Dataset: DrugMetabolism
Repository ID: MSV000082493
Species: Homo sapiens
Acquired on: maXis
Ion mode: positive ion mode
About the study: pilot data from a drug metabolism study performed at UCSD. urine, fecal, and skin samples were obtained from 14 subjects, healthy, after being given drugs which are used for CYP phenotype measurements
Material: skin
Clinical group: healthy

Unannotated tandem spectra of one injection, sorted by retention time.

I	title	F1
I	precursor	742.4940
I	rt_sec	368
"m/e","Abundance"
"117.086","12"
"175.128","9"
"186.122","10"
"215.141","10"
"244.163","14"
"302.209","9"
"505.331","9"
"739.575","9"
"740.578","10"
"742.494","100"

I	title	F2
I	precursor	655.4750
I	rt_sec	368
"m/e","Abundance"
"108.080","2"
"255.148","1"
"337.105","7"
"338.105","9"
"339.109","3"
"509.420","4"
"510.422","3"
"652.508","3"
"653.439","2"
"655.476","100"

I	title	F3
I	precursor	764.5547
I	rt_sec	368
"m/e","Abundance"
"108.081","36"
"115.070","41"
"117.086","90"
"137.103","44"
"166.125","23"
"175.130","100"
"195.145","22"
"204.153","33"
"233.173","73"
"291.217","35"

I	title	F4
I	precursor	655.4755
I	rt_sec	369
"m/e","Abundance"
"108.078","2"
"175.130","1"
"337.105","5"
"338.107","6"
"339.112","1"
"411.360","1"
"509.417","2"
"652.533","1"
"653.503","2"
"655.475","100"

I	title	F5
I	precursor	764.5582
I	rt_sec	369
"m/e","Abundance"
"108.081","56"
"115.070","62"
"117.086","83"
"137.102","48"
"166.125","43"
"175.130","81"
"204.151","58"
"233.174","100"
"262.195","32"
"291.215","44"

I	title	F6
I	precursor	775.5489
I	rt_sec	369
"m/e","Abundance"
"117.087","71"
"175.131","79"
"186.120","90"
"215.144","70"
"233.172","70"
"244.164","100"
"273.187","90"
"389.255","70"
"505.334","66"
"563.382","88"

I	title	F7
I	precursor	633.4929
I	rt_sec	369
"m/e","Abundance"
"85.095","44"
"99.111","35"
"117.087","55"
"127.143","34"
"187.093","100"
"197.221","88"
"255.263","88"
"313.307","69"
"505.445","29"
"631.452","42"

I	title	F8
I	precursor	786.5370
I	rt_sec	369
"m/e","Abundance"
"337.102","4"
"365.136","10"
"691.495","6"
"692.499","4"
"783.524","5"
"783.595","8"
"783.884","4"
"784.202","3"
"784.547","5"
"786.539","100"

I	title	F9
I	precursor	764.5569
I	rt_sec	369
"m/e","Abundance"
"108.081","30"
"117.086","70"
"137.103","43"
"157.118","26"
"166.125","29"
"175.130","100"
"204.151","31"
"233.173","72"
"262.194","46"
"291.214","51"

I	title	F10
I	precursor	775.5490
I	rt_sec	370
"m/e","Abundance"
"117.086","80"
"157.100","56"
"186.121","78"
"215.142","95"
"233.172","70"
"244.164","100"
"273.185","80"
"302.206","75"
"331.223","55"
"621.417","56"

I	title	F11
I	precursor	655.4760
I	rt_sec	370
"m/e","Abundance"
"117.084","2"
"337.104","12"
"338.110","8"
"339.106","2"
"423.360","1"
"529.368","1"
"652.518","3"
"653.488","1"
"653.524","1"
"655.476","100"

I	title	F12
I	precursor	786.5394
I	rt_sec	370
"m/e","Abundance"
"115.071","2"
"175.128","3"
"186.122","2"
"365.130","6"
"691.503","3"
"783.592","4"
"784.059","5"
"784.205","2"
"784.573","5"
"786.540","100"

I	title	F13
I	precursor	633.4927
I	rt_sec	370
"m/e","Abundance"
"113.128","39"
"117.086","84"
"141.156","27"
"187.090","100"
"197.225","32"
"255.267","76"
"313.310","82"
"554.472","33"
"630.443","31"
"631.459","72"

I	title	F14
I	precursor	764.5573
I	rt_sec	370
"m/e","Abundance"
"108.081","49"
"115.071","35"
"117.086","70"
"137.103","31"
"166.124","36"
"175.130","100"
"204.152","49"
"233.173","95"
"262.194","50"
"291.215","42"

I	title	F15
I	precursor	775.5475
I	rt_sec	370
"m/e","Abundance"
"117.086","90"
"175.130","59"
"186.121","100"
"215.144","66"
"244.165","79"
"273.186","85"
"302.205","60"
"389.250","52"
"447.295","50"
"563.376","56"

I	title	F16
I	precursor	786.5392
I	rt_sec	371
"m/e","Abundance"
"175.130","1"
"215.142","1"
"365.133","3"
"389.252","1"
"679.455","1"
"691.496","2"
"783.553","3"
"784.062","4"
"784.570","6"
"786.540","100"

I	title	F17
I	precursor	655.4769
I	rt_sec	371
"m/e","Abundance"
"117.086","3"
"137.105","2"
"337.103","19"
"338.106","21"
"339.110","3"
"411.359","6"
"652.459","3"
"653.399","2"
"653.483","5"
"655.476","100"

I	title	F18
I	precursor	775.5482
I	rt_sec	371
"m/e","Abundance"
"117.086","68"
"175.129","56"
"186.122","100"
"215.143","82"
"233.173","43"
"244.164","76"
"273.185","73"
"302.206","55"
"389.254","39"
"447.296","43"

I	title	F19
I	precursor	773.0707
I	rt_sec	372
"m/e","Abundance"
"117.086","69"
"175.129","65"
"186.121","98"
"215.143","98"
"244.163","100"
"273.185","87"
"302.205","58"
"389.250","73"
"447.292","71"
"563.376","68"

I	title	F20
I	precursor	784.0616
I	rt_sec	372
"m/e","Abundance"
"115.071","24"
"175.130","24"
"186.121","31"
"233.173","38"
"273.185","33"
"365.136","38"
"505.336","28"
"679.464","27"
"781.583","25"
"784.063","100"

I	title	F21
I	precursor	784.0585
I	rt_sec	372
"m/e","Abundance"
"117.087","38"
"157.117","27"
"175.129","36"
"186.121","41"
"215.143","25"
"365.136","40"
"505.333","27"
"604.531","26"
"621.417","30"
"784.060","100"

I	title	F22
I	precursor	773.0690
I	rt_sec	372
"m/e","Abundance"
"117.086","62"
"186.121","100"
"215.142","79"
"244.164","77"
"273.185","85"
"302.207","52"
"389.251","51"
"447.294","52"
"505.335","55"
"563.376","49"

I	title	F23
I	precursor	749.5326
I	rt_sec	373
"m/e","Abundance"
"87.038","41"
"99.073","41"
"108.080","61"
"117.086","100"
"137.103","63"
"166.124","44"
"175.132","84"
"195.145","33"
"233.173","84"
"291.216","50"

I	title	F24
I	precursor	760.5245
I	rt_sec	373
"m/e","Abundance"
"108.081","63"
"115.070","41"
"117.086","70"
"137.102","54"
"166.125","39"
"175.130","98"
"204.152","37"
"233.173","100"
"262.194","36"
"291.215","44"

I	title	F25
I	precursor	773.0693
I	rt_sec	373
"m/e","Abundance"
"117.086","63"
"175.130","59"
"186.121","100"
"215.143","87"
"244.164","93"
"273.186","74"
"389.252","60"
"447.293","60"
"563.377","58"
"771.514","93"

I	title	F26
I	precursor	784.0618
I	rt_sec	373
"m/e","Abundance"
"115.069","24"
"117.085","25"
"186.121","44"
"233.172","24"
"365.134","40"
"389.250","27"
"447.295","33"
"621.413","46"
"679.459","40"
"784.062","100"

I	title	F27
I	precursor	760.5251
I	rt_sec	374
"m/e","Abundance"
"108.081","58"
"115.070","39"
"117.086","72"
"137.103","47"
"166.124","44"
"175.130","100"
"204.151","50"
"233.173","97"
"262.195","39"
"291.217","37"

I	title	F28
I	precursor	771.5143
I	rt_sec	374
"m/e","Abundance"
"117.086","50"
"175.130","47"
"186.121","61"
"215.144","61"
"244.163","45"
"389.251","40"
"447.293","42"
"505.334","48"
"563.376","40"
"771.515","100"

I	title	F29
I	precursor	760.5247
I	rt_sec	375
"m/e","Abundance"
"99.075","34"
"108.081","64"
"115.070","39"
"117.086","75"
"137.103","45"
"166.125","35"
"175.129","100"
"233.173","91"
"262.194","43"
"291.217","42"

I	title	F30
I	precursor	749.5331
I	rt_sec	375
"m/e","Abundance"
"87.038","62"
"99.075","40"
"108.081","46"
"115.070","39"
"117.085","100"
"157.118","31"
"175.131","81"
"204.154","30"
"233.169","54"
"291.215","33"

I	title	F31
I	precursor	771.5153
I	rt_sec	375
"m/e","Abundance"
"117.086","37"
"186.121","58"
"215.142","34"
"244.163","34"
"273.185","36"
"302.206","32"
"447.294","32"
"505.335","36"
"621.419","33"
"771.515","100"

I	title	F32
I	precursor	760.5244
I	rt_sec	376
"m/e","Abundance"
"87.038","42"
"108.080","63"
"115.070","51"
"117.086","67"
"157.119","40"
"166.126","41"
"175.129","100"
"204.151","38"
"233.173","67"
"291.215","33"

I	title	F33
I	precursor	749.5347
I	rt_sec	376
"m/e","Abundance"
"87.037","85"
"101.090","30"
"108.081","62"
"115.071","45"
"117.085","83"
"137.104","49"
"175.130","77"
"204.152","39"
"233.173","100"
"291.212","34"

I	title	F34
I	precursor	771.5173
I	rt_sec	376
"m/e","Abundance"
"117.085","22"
"175.130","22"
"186.121","32"
"215.144","25"
"233.173","21"
"244.164","20"
"273.187","22"
"505.334","21"
"563.378","20"
"771.518","100"

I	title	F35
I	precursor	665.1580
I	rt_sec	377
"m/e","Abundance"
"99.075","17"
"108.080","34"
"117.086","100"
"137.101","27"
"166.125","18"
"175.130","65"
"233.173","28"
"365.136","26"
"663.465","28"
"663.519","30"

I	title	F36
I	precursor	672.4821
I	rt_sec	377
"m/e","Abundance"
"99.076","32"
"108.081","63"
"115.071","31"
"117.086","100"
"137.104","70"
"166.126","36"
"175.131","47"
"186.122","45"
"233.175","48"
"273.189","42"

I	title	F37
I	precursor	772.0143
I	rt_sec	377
"m/e","Abundance"
"117.086","22"
"175.130","20"
"186.120","29"
"215.142","24"
"233.173","22"
"244.165","30"
"273.188","22"
"447.292","21"
"621.415","21"
"772.017","100"

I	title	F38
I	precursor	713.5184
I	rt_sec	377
"m/e","Abundance"
"99.075","1"
"108.089","1"
"175.130","1"
"186.121","1"
"567.456","3"
"710.575","2"
"711.463","1"
"711.525","1"
"711.581","2"
"713.518","100"

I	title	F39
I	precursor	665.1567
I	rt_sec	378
"m/e","Abundance"
"99.074","40"
"108.081","64"
"115.071","58"
"117.086","72"
"137.103","38"
"175.130","100"
"233.175","37"
"291.215","35"
"663.458","51"
"663.505","34"

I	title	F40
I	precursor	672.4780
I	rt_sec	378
"m/e","Abundance"
"99.073","44"
"108.080","87"
"117.087","100"
"137.101","34"
"166.128","38"
"175.128","92"
"195.803","48"
"215.145","45"
"233.173","56"
"244.165","34"

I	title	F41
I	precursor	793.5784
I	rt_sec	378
"m/e","Abundance"
"108.081","41"
"115.071","43"
"117.086","60"
"137.103","50"
"166.124","41"
"175.130","96"
"204.152","56"
"233.173","100"
"262.193","57"
"291.215","39"

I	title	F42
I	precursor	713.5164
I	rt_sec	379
"m/e","Abundance"
"117.087","2"
"137.103","2"
"166.127","2"
"233.176","2"
"291.212","1"
"710.448","1"
"710.564","2"
"711.538","4"
"711.569","5"
"713.518","100"

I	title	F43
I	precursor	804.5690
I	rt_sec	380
"m/e","Abundance"
"117.086","76"
"175.130","74"
"186.121","90"
"215.143","100"
"244.163","78"
"273.185","86"
"302.206","71"
"389.250","55"
"447.293","82"
"563.379","56"

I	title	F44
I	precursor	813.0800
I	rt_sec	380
"m/e","Abundance"
"99.074","46"
"117.086","44"
"175.133","55"
"186.119","43"
"215.139","35"
"389.257","44"
"447.294","42"
"505.335","50"
"652.585","40"
"813.088","100"

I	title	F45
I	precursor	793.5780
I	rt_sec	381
"m/e","Abundance"
"108.080","44"
"115.070","33"
"117.086","65"
"137.103","42"
"166.125","40"
"175.130","100"
"204.151","52"
"233.173","81"
"262.194","46"
"291.216","48"

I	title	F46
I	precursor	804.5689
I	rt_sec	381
"m/e","Abundance"
"117.086","72"
"175.129","84"
"186.121","100"
"215.143","94"
"233.172","61"
"244.164","80"
"273.186","88"
"389.251","64"
"563.377","64"
"621.417","60"

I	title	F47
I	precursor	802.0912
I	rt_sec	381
"m/e","Abundance"
"117.086","84"
"175.130","91"
"186.121","99"
"215.143","95"
"244.163","100"
"273.185","87"
"302.207","66"
"447.294","68"
"505.336","82"
"800.540","79"

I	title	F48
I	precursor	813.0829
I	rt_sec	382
"m/e","Abundance"
"117.084","20"
"186.122","31"
"244.165","24"
"273.186","29"
"447.293","29"
"505.337","35"
"563.379","24"
"621.418","25"
"679.460","30"
"813.079","100"

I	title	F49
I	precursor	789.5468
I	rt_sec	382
"m/e","Abundance"
"108.080","52"
"117.086","72"
"137.102","49"
"157.119","33"
"166.124","45"
"175.130","100"
"204.152","31"
"233.173","88"
"262.194","44"
"291.213","34"

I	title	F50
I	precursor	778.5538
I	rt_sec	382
"m/e","Abundance"
"87.038","59"
"108.080","39"
"115.069","35"
"117.085","97"
"137.103","40"
"157.119","46"
"175.130","100"
"204.150","38"
"233.174","71"
"291.217","37"

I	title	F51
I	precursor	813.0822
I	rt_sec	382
"m/e","Abundance"
"117.086","46"
"175.129","32"
"186.121","19"
"233.175","24"
"273.184","24"
"389.255","20"
"447.294","31"
"505.332","19"
"737.497","29"
"813.082","100"

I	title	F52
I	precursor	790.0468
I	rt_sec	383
"m/e","Abundance"
"108.081","49"
"115.070","33"
"117.086","80"
"137.102","41"
"166.124","41"
"175.130","100"
"204.151","41"
"233.174","90"
"262.194","44"
"291.215","42"

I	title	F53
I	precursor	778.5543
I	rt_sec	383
"m/e","Abundance"
"87.037","85"
"99.075","39"
"108.080","33"
"115.070","31"
"117.085","97"
"137.103","26"
"175.129","100"
"233.172","73"
"262.193","27"
"291.217","41"

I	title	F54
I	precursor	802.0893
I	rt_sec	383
"m/e","Abundance"
"117.086","60"
"175.131","67"
"186.122","94"
"215.143","82"
"244.164","80"
"273.186","71"
"302.206","58"
"447.294","60"
"563.377","63"
"800.537","100"

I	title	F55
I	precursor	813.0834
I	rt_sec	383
"m/e","Abundance"
"117.087","27"
"157.119","35"
"175.128","24"
"233.174","28"
"447.290","29"
"621.425","34"
"652.593","38"
"679.464","24"
"795.542","24"
"813.088","100"

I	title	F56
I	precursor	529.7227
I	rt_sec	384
"m/e","Abundance"
"87.037","14"
"99.076","15"
"101.090","16"
"108.081","100"
"117.086","57"
"137.102","27"
"175.128","43"
"233.172","20"
"425.314","16"
"527.427","16"

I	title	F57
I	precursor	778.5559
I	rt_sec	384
"m/e","Abundance"
"87.038","40"
"108.080","40"
"115.070","26"
"117.086","79"
"137.103","26"
"166.124","22"
"175.129","100"
"195.145","28"
"233.174","75"
"291.216","24"

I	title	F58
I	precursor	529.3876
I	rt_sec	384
"m/e","Abundance"
"87.037","20"
"99.075","18"
"108.080","66"
"115.069","14"
"117.086","100"
"137.103","23"
"166.124","14"
"175.128","45"
"233.177","23"
"291.210","12"

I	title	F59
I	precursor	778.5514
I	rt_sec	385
"m/e","Abundance"
"87.037","34"
"108.081","42"
"115.071","56"
"117.087","100"
"137.102","33"
"159.137","33"
"175.128","74"
"204.151","41"
"233.172","80"
"291.215","37"

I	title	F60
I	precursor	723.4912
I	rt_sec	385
"m/e","Abundance"
"439.207","11"
"495.267","22"
"551.331","26"
"552.331","9"
"607.392","45"
"608.394","16"
"663.454","100"
"664.457","36"
"665.461","10"
"685.435","16"

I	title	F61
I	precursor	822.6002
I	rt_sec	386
"m/e","Abundance"
"99.074","30"
"108.081","41"
"117.085","54"
"137.103","44"
"157.118","39"
"175.130","100"
"204.152","46"
"233.173","70"
"262.198","26"
"291.216","58"

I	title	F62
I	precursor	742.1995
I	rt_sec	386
"m/e","Abundance"
"233.170","38"
"262.248","35"
"299.061","100"
"355.069","42"
"429.090","32"
"503.103","52"
"504.117","26"
"505.112","27"
"562.520","43"
"724.574","39"

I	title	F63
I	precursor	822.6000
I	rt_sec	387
"m/e","Abundance"
"108.081","45"
"115.070","24"
"117.086","88"
"137.101","36"
"157.118","26"
"166.124","34"
"175.130","100"
"233.173","69"
"262.195","46"
"291.216","41"

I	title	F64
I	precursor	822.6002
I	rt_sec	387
"m/e","Abundance"
"108.081","41"
"115.071","40"
"117.086","82"
"137.103","36"
"157.119","34"
"175.130","99"
"204.154","41"
"233.173","100"
"262.195","46"
"291.216","50"

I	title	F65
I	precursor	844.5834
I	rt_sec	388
"m/e","Abundance"
"117.087","3"
"157.100","4"
"175.128","4"
"389.251","3"
"447.286","4"
"841.586","6"
"841.625","4"
"842.107","7"
"842.599","7"
"844.580","100"

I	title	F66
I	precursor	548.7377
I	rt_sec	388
"m/e","Abundance"
"99.075","33"
"108.079","78"
"115.070","29"
"117.086","100"
"137.103","20"
"175.127","54"
"233.171","20"
"263.161","18"
"291.221","22"
"436.296","13"

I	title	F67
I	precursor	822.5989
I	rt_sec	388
"m/e","Abundance"
"108.081","29"
"117.086","56"
"137.103","29"
"157.119","34"
"166.125","33"
"175.130","100"
"204.151","30"
"233.173","96"
"262.195","46"
"291.216","62"

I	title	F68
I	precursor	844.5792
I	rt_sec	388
"m/e","Abundance"
"175.127","2"
"186.118","2"
"389.254","2"
"447.293","2"
"563.363","2"
"621.421","2"
"841.585","2"
"842.108","5"
"842.603","6"
"844.581","100"

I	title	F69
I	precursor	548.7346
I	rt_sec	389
"m/e","Abundance"
"99.075","28"
"108.080","73"
"115.069","36"
"117.086","91"
"137.103","50"
"157.117","28"
"166.124","27"
"175.129","100"
"233.176","55"
"291.217","18"

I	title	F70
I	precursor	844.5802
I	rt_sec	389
"m/e","Abundance"
"159.136","1"
"175.131","2"
"186.124","2"
"445.271","1"
"448.293","1"
"505.340","1"
"841.599","2"
"842.101","5"
"842.605","7"
"844.581","100"

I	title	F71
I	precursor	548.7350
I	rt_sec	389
"m/e","Abundance"
"87.038","31"
"99.075","26"
"101.089","18"
"108.081","96"
"115.071","36"
"117.086","100"
"137.102","50"
"166.125","29"
"175.129","92"
"233.173","22"

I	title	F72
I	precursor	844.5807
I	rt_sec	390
"m/e","Abundance"
"175.130","2"
"186.123","2"
"447.289","2"
"505.333","2"
"563.377","2"
"621.417","2"
"737.503","2"
"842.101","8"
"842.607","7"
"844.580","100"

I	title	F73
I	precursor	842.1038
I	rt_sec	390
"m/e","Abundance"
"115.072","19"
"117.087","21"
"157.101","20"
"175.126","27"
"186.121","31"
"215.142","24"
"233.172","30"
"447.288","21"
"679.449","21"
"842.103","100"

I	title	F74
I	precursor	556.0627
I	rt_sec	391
"m/e","Abundance"
"81.024","35"
"108.081","100"
"117.085","100"
"137.103","74"
"166.125","59"
"175.130","76"
"186.120","39"
"195.801","35"
"215.147","45"
"233.172","70"

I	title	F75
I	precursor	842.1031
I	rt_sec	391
"m/e","Abundance"
"175.130","30"
"186.123","21"
"244.159","23"
"447.298","27"
"563.378","46"
"679.463","26"
"738.505","19"
"795.545","23"
"839.622","19"
"842.100","100"

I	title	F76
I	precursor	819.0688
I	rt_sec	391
"m/e","Abundance"
"108.081","46"
"115.070","30"
"117.086","77"
"137.102","40"
"166.124","30"
"175.130","100"
"204.151","34"
"233.173","83"
"262.195","41"
"291.216","36"

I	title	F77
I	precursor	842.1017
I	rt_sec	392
"m/e","Abundance"
"115.070","18"
"117.086","20"
"157.117","22"
"175.129","24"
"186.122","20"
"215.142","17"
"447.290","19"
"505.336","19"
"621.420","19"
"842.102","100"

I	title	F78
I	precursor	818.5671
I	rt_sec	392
"m/e","Abundance"
"99.074","31"
"108.080","34"
"117.086","60"
"137.102","38"
"166.124","37"
"175.129","100"
"204.152","32"
"233.173","78"
"262.194","34"
"291.214","42"

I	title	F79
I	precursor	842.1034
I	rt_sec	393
"m/e","Abundance"
"117.086","15"
"175.129","22"
"215.142","12"
"244.163","13"
"505.336","19"
"563.378","24"
"621.424","12"
"679.461","17"
"839.649","13"
"842.101","100"

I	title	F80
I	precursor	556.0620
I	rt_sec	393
"m/e","Abundance"
"87.037","35"
"99.075","30"
"108.081","100"
"115.070","34"
"117.085","97"
"137.101","57"
"166.126","29"
"175.129","51"
"186.120","29"
"553.445","35"

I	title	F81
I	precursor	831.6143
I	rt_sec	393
"m/e","Abundance"
"117.086","86"
"175.130","79"
"186.121","94"
"215.143","94"
"244.164","95"
"273.187","87"
"505.335","82"
"679.460","86"
"829.559","100"
"830.057","96"

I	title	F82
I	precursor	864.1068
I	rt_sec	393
"m/e","Abundance"
"175.130","64"
"186.121","53"
"215.142","58"
"233.173","54"
"244.165","73"
"273.187","75"
"302.208","100"
"331.224","55"
"447.301","57"
"621.414","53"

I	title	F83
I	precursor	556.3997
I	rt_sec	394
"m/e","Abundance"
"108.080","100"
"115.070","38"
"117.086","100"
"137.104","81"
"166.125","50"
"175.129","84"
"233.172","46"
"447.294","41"
"505.333","44"
"553.445","38"

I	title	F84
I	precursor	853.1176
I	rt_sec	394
"m/e","Abundance"
"108.082","45"
"115.069","45"
"117.085","75"
"137.102","54"
"175.128","100"
"204.153","57"
"233.172","93"
"262.192","95"
"291.213","89"
"851.566","51"

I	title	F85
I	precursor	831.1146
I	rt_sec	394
"m/e","Abundance"
"117.086","78"
"175.130","74"
"186.121","100"
"215.143","98"
"244.164","86"
"273.185","88"
"302.206","76"
"563.376","60"
"621.420","61"
"829.559","78"

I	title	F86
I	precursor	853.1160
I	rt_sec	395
"m/e","Abundance"
"101.091","33"
"108.080","40"
"117.086","74"
"137.103","48"
"175.131","100"
"204.154","38"
"233.173","97"
"262.195","43"
"291.215","59"
"851.569","33"

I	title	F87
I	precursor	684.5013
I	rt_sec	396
"m/e","Abundance"
"87.038","26"
"99.075","26"
"108.079","55"
"117.086","100"
"157.119","30"
"175.128","43"
"233.174","56"
"337.108","26"
"366.135","27"
"681.526","34"

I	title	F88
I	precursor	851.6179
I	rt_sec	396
"m/e","Abundance"
"108.080","39"
"115.070","49"
"117.086","100"
"137.102","45"
"157.120","47"
"175.129","89"
"204.153","69"
"233.173","94"
"262.191","33"
"291.215","84"

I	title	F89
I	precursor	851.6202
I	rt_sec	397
"m/e","Abundance"
"99.076","29"
"115.070","32"
"117.086","50"
"137.102","29"
"157.121","44"
"175.131","90"
"233.173","100"
"262.194","55"
"291.216","86"
"349.258","38"

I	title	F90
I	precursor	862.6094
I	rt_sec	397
"m/e","Abundance"
"99.075","59"
"117.085","73"
"175.129","100"
"186.121","82"
"244.161","56"
"273.188","70"
"331.223","66"
"563.378","58"
"858.576","58"
"859.078","58"

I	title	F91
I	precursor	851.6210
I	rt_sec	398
"m/e","Abundance"
"108.080","38"
"115.071","39"
"117.086","72"
"137.103","52"
"166.125","30"
"175.130","100"
"204.152","42"
"233.175","89"
"262.195","45"
"291.218","49"

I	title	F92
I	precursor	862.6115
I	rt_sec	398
"m/e","Abundance"
"117.086","100"
"175.129","70"
"186.121","74"
"215.143","66"
"244.164","95"
"273.186","78"
"389.252","66"
"858.587","88"
"859.080","87"
"859.583","76"

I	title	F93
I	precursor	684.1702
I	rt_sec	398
"m/e","Abundance"
"108.080","31"
"117.086","68"
"137.103","31"
"157.119","23"
"175.131","100"
"195.143","34"
"233.173","59"
"365.138","30"
"366.143","33"
"367.143","19"

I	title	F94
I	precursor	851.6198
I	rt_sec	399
"m/e","Abundance"
"108.080","32"
"115.070","31"
"117.086","73"
"157.119","34"
"166.124","32"
"175.130","100"
"204.151","35"
"233.173","94"
"262.194","50"
"291.216","58"

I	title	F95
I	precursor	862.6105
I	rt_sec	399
"m/e","Abundance"
"117.086","85"
"175.130","86"
"186.121","86"
"215.142","77"
"244.164","87"
"273.186","93"
"302.206","78"
"858.579","84"
"859.077","100"
"859.581","69"

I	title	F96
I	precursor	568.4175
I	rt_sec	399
"m/e","Abundance"
"99.075","22"
"108.081","29"
"115.071","15"
"117.086","100"
"137.104","25"
"166.122","27"
"175.133","29"
"176.132","15"
"233.170","48"
"485.378","89"

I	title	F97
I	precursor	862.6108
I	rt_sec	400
"m/e","Abundance"
"117.086","78"
"175.130","97"
"186.121","100"
"215.143","71"
"244.165","96"
"273.186","98"
"302.207","68"
"621.417","50"
"858.580","67"
"859.080","83"

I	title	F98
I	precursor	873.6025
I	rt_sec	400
"m/e","Abundance"
"186.121","2"
"233.174","2"
"563.379","2"
"679.464","2"
"737.497","2"
"795.542","2"
"870.610","2"
"871.125","6"
"871.630","6"
"873.602","100"

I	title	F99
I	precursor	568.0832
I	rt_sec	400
"m/e","Abundance"
"87.037","18"
"101.091","18"
"108.081","64"
"115.069","24"
"117.086","100"
"137.103","34"
"166.126","21"
"175.131","52"
"233.174","32"
"485.381","54"

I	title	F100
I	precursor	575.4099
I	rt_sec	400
"m/e","Abundance"
"108.081","78"
"117.086","100"
"137.104","58"
"195.146","48"
"195.801","46"
"215.147","47"
"233.173","62"
"337.103","43"
"447.290","63"
"575.414","51"

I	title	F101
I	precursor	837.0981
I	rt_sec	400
"m/e","Abundance"
"87.036","42"
"108.081","44"
"115.071","38"
"117.086","91"
"175.131","98"
"186.120","41"
"215.145","44"
"233.171","100"
"273.187","41"
"291.210","39"

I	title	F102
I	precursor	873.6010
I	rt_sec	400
"m/e","Abundance"
"117.086","2"
"215.140","2"
"233.172","2"
"621.419","2"
"737.503","2"
"870.114","2"
"870.615","3"
"871.123","11"
"871.626","11"
"873.602","100"

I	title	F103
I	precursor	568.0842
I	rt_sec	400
"m/e","Abundance"
"99.074","28"
"101.090","21"
"108.080","100"
"115.071","31"
"117.086","98"
"137.104","29"
"166.124","31"
"175.130","87"
"233.174","49"
"485.378","50"

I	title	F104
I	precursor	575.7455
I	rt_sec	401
"m/e","Abundance"
"108.081","100"
"117.086","71"
"137.102","61"
"166.125","51"
"175.131","81"
"186.122","33"
"195.144","31"
"195.801","42"
"233.174","43"
"447.294","39"

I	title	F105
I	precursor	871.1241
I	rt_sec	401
"m/e","Abundance"
"99.073","18"
"115.071","21"
"117.087","37"
"175.131","30"
"186.122","37"
"302.204","17"
"389.246","25"
"505.334","22"
"737.502","24"
"871.122","100"

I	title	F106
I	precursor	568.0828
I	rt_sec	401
"m/e","Abundance"
"99.074","15"
"108.080","84"
"115.070","20"
"117.086","100"
"137.102","46"
"166.124","33"
"175.130","73"
"233.173","41"
"291.214","16"
"485.380","19"

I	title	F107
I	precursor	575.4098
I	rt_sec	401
"m/e","Abundance"
"99.075","41"
"108.080","98"
"115.071","40"
"117.087","100"
"137.102","47"
"166.126","59"
"186.123","46"
"215.146","44"
"233.171","72"
"389.252","36"

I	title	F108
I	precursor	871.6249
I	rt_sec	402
"m/e","Abundance"
"117.085","23"
"186.120","21"
"215.144","28"
"273.187","22"
"563.385","22"
"621.422","24"
"679.456","29"
"737.498","18"
"795.546","22"
"871.626","100"

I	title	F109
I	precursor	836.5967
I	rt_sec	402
"m/e","Abundance"
"87.039","39"
"99.074","36"
"108.080","53"
"115.071","47"
"117.087","65"
"137.102","55"
"157.120","38"
"166.125","49"
"175.129","100"
"233.175","81"

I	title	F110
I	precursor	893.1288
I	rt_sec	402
"m/e","Abundance"
"117.087","62"
"157.099","51"
"175.130","100"
"186.122","55"
"215.145","54"
"302.206","71"
"447.297","50"
"505.336","60"
"679.461","66"
"889.663","76"

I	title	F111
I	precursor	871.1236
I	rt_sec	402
"m/e","Abundance"
"117.086","25"
"186.124","14"
"215.146","14"
"273.186","19"
"389.248","15"
"563.371","17"
"621.413","22"
"679.460","22"
"737.501","21"
"871.126","100"

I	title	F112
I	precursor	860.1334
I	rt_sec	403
"m/e","Abundance"
"117.086","73"
"175.130","57"
"186.121","74"
"215.143","98"
"233.172","61"
"244.164","92"
"273.185","100"
"302.207","66"
"621.419","59"
"858.579","85"

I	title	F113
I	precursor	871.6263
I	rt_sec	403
"m/e","Abundance"
"186.121","25"
"215.143","21"
"233.172","25"
"447.288","28"
"505.337","22"
"621.421","18"
"679.460","22"
"737.495","20"
"795.548","22"
"871.623","100"

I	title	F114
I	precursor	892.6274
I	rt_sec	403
"m/e","Abundance"
"117.084","58"
"175.131","71"
"186.120","100"
"215.144","77"
"244.163","74"
"273.184","76"
"302.206","92"
"331.223","77"
"505.338","54"
"889.658","75"

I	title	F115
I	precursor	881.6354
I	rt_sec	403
"m/e","Abundance"
"99.075","30"
"115.071","34"
"117.086","48"
"157.117","29"
"175.130","100"
"204.152","36"
"233.173","85"
"262.194","48"
"291.215","71"
"349.258","30"

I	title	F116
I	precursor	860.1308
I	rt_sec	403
"m/e","Abundance"
"117.086","68"
"186.121","71"
"215.143","80"
"244.164","87"
"273.185","100"
"302.206","72"
"447.294","69"
"505.334","70"
"563.377","69"
"679.460","82"

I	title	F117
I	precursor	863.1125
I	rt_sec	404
"m/e","Abundance"
"117.086","76"
"175.130","66"
"186.122","85"
"215.143","100"
"244.164","93"
"273.186","98"
"302.206","73"
"331.226","60"
"621.418","52"
"679.461","52"

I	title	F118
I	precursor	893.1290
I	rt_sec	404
"m/e","Abundance"
"117.087","65"
"175.130","66"
"186.121","67"
"215.143","57"
"273.187","100"
"331.222","59"
"505.339","55"
"563.380","55"
"621.417","57"
"679.455","55"
